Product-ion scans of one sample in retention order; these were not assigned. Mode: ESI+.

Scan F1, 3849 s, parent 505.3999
strong (>30%): 487.5225
medium (5-30%): 111.1353 123.0840 137.0938 417.4403 445.3740 447.3854 469.4947 488.5979 496.6515

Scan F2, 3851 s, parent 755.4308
strong (>30%): 361.4023 379.4020 380.4602 381.4385 738.4952
medium (5-30%): 340.0482 341.0891 342.0822 363.4130 737.2692

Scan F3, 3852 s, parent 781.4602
strong (>30%): 146.9819 184.0735
medium (5-30%): 120.9661 164.0085 404.3066 413.3117 597.4843 598.4976 737.5480 738.5517

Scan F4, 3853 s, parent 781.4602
strong (>30%): 392.3127 721.6095 722.6572 737.6624 738.6828
medium (5-30%): 389.4510 393.3905 420.4672 762.7775 763.8209

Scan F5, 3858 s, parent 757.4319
strong (>30%): 697.6315 698.6835
medium (5-30%): 184.1018 343.0953 573.6488 615.8139 640.8047 738.6550 739.7407 740.4828

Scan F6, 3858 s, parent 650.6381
strong (>30%): 284.2948 632.6337
medium (5-30%): 266.2844 302.3051 614.6228

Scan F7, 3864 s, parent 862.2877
strong (>30%): 146.9819 184.0735 237.0794 679.5412 679.6306
medium (5-30%): 238.0799 657.5814 680.5538 680.6426 803.6231

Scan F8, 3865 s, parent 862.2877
strong (>30%): 803.6748 804.6629
medium (5-30%): 236.9947 679.7071 680.7361 802.7804
weak (<5%): 183.9907

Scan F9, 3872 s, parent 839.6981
strong (>30%): 184.0018
medium (5-30%): 762.6688 779.8319 780.7308 792.7398 821.7997
weak (<5%): 654.6056

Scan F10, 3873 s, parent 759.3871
strong (>30%): 184.0082 420.3624
medium (5-30%): 339.3615 364.3336 392.2983 393.3021 421.3646 605.6274 740.8073 741.7628

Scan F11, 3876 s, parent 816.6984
strong (>30%): 184.0116
medium (5-30%): 185.0169 186.0218 757.7127 798.9794
weak (<5%): 631.8020

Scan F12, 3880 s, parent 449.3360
strong (>30%): 141.1728 142.1054 290.2051 291.2636 431.4335
medium (5-30%): 308.1961 309.2222 419.3555 433.2116 441.0034

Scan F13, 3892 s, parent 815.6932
strong (>30%): 184.0194
medium (5-30%): 185.0133 186.0184 797.8508

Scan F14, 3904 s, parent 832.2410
strong (>30%): 149.0450 221.0846 281.0514 299.0620 355.0704
medium (5-30%): 239.0952 285.0099 341.0180 359.0287 415.0372

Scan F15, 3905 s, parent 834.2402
strong (>30%): 149.0450 221.0847 281.0515 299.0622 355.0705 356.0710 357.0679
medium (5-30%): 225.0433 285.0100 359.0288

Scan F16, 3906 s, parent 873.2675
strong (>30%): 687.7441 813.7293 855.0744
medium (5-30%): 184.0311 490.4394 492.6581 599.6752 812.8235 814.8171 855.9186

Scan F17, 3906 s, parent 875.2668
strong (>30%): 183.9613 637.4875 689.8078 733.7281 734.6953 815.6921 816.6371 831.6381 832.6458
medium (5-30%): 856.9993

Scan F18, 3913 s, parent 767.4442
strong (>30%): 375.4410 393.4245
medium (5-30%): 184.0924 340.0570 626.7218 707.6110 711.7190 748.7197 749.9216 750.6212

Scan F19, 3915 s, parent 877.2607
strong (>30%): 184.0734
medium (5-30%): 120.9662 164.0074 185.0762 223.0640 251.0956 639.3688 713.6517 714.6483 735.6270

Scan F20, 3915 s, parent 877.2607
strong (>30%): 735.8200 736.7907 817.6631 818.7035 833.7551 834.7998
medium (5-30%): 637.5994 639.5759 641.5057 859.9662

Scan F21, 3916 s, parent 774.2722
strong (>30%): 149.0450 221.0846 225.0432 239.0953
medium (5-30%): 184.0735 222.0854 223.0813 281.0513 295.1034 299.0622

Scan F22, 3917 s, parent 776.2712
strong (>30%): 149.0449 184.0735 221.0846 222.0851 223.0812 225.0432 227.0396 239.0950 301.0591
medium (5-30%): 283.0489

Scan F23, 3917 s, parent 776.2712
strong (>30%): 221.0972 223.0895 295.1157 296.1335 297.1503 369.2227 370.2338 371.1945 652.7589 759.2823

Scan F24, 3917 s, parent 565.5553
strong (>30%): 253.2188 291.2754 297.2570 309.2567 547.6289
medium (5-30%): 155.1185 169.1527 183.0801 197.1912 239.1302

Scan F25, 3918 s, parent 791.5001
strong (>30%): 184.0020 435.4640
medium (5-30%): 184.9928 185.9874 321.9650 417.4069 606.6483 772.8288 773.8320
weak (<5%): 774.5663

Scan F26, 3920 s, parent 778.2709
strong (>30%): 184.0738 653.6050 654.6118
medium (5-30%): 146.9819 149.0453 185.0772 221.0846 223.0816 225.0436 227.0396

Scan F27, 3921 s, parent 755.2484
strong (>30%): 146.9819 184.0735 571.4664
medium (5-30%): 124.9382 241.8043 549.4882 568.1078 572.4742 625.8362 695.4651

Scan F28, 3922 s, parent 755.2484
strong (>30%): 695.5272 696.5800
medium (5-30%): 392.3191 393.3291 571.6275 614.6506 630.8279 711.8138 736.8729 737.8733

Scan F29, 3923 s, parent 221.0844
strong (>30%): 72.9970 100.1310 123.0735 137.1441 161.1966 165.0716 177.0509 193.2285 204.1274
medium (5-30%): 153.0951

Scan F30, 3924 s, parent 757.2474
strong (>30%): 146.9819 184.0736
medium (5-30%): 185.0773 551.4984 552.4990 573.4833 574.4852
weak (<5%): 697.4921

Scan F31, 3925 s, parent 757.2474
strong (>30%): 697.6015 698.6203 739.8176
medium (5-30%): 184.0600 573.7471 574.5992 625.9031 738.8589
weak (<5%): 392.4581 672.7970

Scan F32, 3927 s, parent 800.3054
strong (>30%): 184.0569
medium (5-30%): 185.0278 659.8546 740.7292 741.7438 781.8934 782.8768
weak (<5%): 658.8170 739.8626 757.8041

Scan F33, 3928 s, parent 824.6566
strong (>30%): 184.0118 683.7488 765.6901 781.6734
medium (5-30%): 264.2543 641.6976 643.8279 644.7850 661.8740 764.8590

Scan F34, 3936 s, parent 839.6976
strong (>30%): 184.0154
medium (5-30%): 762.6777 779.8181 780.7552 792.6324 821.8226
weak (<5%): 654.6172

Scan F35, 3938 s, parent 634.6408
strong (>30%): 264.2689 265.2721 266.2755
medium (5-30%): 252.2690 253.2725 282.2795 283.2827 284.2859 616.6310 634.6412

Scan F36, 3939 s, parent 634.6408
strong (>30%): 264.2936 265.2682 615.7881 616.7132
medium (5-30%): 266.2502 282.2593 283.2817 369.4422 603.7443 604.7108

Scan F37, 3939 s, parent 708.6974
strong (>30%): 632.7266 650.7213 663.6066
medium (5-30%): 409.3987 603.6863 607.4370 651.9756 652.6804 690.7041 691.7612

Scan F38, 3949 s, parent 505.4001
strong (>30%): 487.5881
medium (5-30%): 109.0246 111.0577 123.1210 151.1152 193.2228 323.3885 449.3679 488.5930 496.7246

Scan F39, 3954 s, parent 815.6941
strong (>30%): 183.9812
medium (5-30%): 184.9849 186.0104 797.7429

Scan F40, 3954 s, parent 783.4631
strong (>30%): 146.9820 184.0736 577.5161 599.5004 600.5042 723.4919
medium (5-30%): 578.5204 724.4943
weak (<5%): 138.1697 341.9958

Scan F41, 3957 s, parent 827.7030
strong (>30%): 183.9991 809.7986
medium (5-30%): 767.8906 768.8220
weak (<5%): 686.8087

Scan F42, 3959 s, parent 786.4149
strong (>30%): 184.0236
medium (5-30%): 392.3079 726.6790 727.7148 768.8874
weak (<5%): 725.8262 767.9627

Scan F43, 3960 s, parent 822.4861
strong (>30%): 183.9768 763.7599
medium (5-30%): 264.3138 642.8221 762.7203 804.9100
weak (<5%): 554.5562 639.6078 681.7607

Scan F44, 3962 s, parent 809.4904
strong (>30%): 184.0736 626.5846 750.5790
medium (5-30%): 146.9819 625.5159
weak (<5%): 185.0772 603.5353

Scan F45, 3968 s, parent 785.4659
strong (>30%): 183.9806 725.6108 726.5769
medium (5-30%): 601.5956 602.5511 724.6509 727.7925 766.9452 767.8835
weak (<5%): 409.4604

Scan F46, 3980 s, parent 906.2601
strong (>30%): 149.0451 221.0847 225.0433 281.0515 299.0622 341.0181 355.0706 359.0289 429.0888
medium (5-30%): 285.0100

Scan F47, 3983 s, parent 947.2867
strong (>30%): 184.0736
medium (5-30%): 108.0981 146.9813 185.0771 301.3276 306.0070 335.3378 492.3894 510.7205 657.5475

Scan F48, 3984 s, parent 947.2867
strong (>30%): 861.8946 862.8047 886.7708 887.8278 888.8908 901.0161 928.8773 929.9464
medium (5-30%): 835.8074 911.8606

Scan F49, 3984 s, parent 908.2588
strong (>30%): 149.0451 221.0847 225.0434 281.0514 299.0622 341.0178 355.0706 356.0707 357.0681 359.0289

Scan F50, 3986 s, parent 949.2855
strong (>30%): 863.8723 864.8597 889.8511 890.8939 931.8837
medium (5-30%): 492.5505 837.8925 888.8020 914.0835 930.9607

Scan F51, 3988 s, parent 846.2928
strong (>30%): 149.0452 221.0848 225.0435 239.0954 281.0517 299.0623
medium (5-30%): 207.0328 295.1036 355.0710 369.1227

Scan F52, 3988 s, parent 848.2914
strong (>30%): 149.0450 221.0846 225.0433 239.0952
medium (5-30%): 222.0854 223.0809 227.0394 281.0512 295.1035 299.0620

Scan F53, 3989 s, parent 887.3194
strong (>30%): 602.5242 630.6106 703.8027 826.9784 827.7972 828.8493 844.0235 868.9293 869.7214 870.9473

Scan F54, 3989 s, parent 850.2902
strong (>30%): 149.0451 184.0737 221.0847 222.0851 223.0812 225.0434 226.0435 227.0397 239.0953
medium (5-30%): 299.0621

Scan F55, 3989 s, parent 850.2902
strong (>30%): 221.0615 222.0409 223.0536 295.0827 297.1099 369.1396 370.1680 371.1682 372.1606 790.6998

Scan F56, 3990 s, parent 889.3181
strong (>30%): 705.7283 706.7743 829.8251 830.6914 871.0377 871.8911
medium (5-30%): 605.5046 758.8975 829.1718 846.0106

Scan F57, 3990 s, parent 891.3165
strong (>30%): 184.0737
weak (<5%): 301.3460 340.1201 543.6885 657.5285

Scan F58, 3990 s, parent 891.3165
strong (>30%): 184.0666 760.7820 809.7413 831.7673 832.7651 872.7969 873.8239
medium (5-30%): 707.7302 802.9249 804.8165

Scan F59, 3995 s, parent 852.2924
strong (>30%): 184.0735
medium (5-30%): 185.0770 292.2996 668.6259
weak (<5%): 124.9999 293.3032 792.6201

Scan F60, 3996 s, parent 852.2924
strong (>30%): 183.9734 223.1095 792.6995 793.7302
medium (5-30%): 297.1448 371.1538 372.1770 373.1297 671.7570 711.7667

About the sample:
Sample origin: Homo sapiens
Acquired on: LTQ Orbitrap Velos
Study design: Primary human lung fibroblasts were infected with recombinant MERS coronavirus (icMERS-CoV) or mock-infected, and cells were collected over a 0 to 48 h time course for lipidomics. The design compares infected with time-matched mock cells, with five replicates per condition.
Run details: method: lipidomics LC-MS/MS, positive mode, HSS T3, LTQ Orbitrap Velos; treatment: icMERS-CoV infection; time: 24 h; material: primary lung fibroblasts
Title: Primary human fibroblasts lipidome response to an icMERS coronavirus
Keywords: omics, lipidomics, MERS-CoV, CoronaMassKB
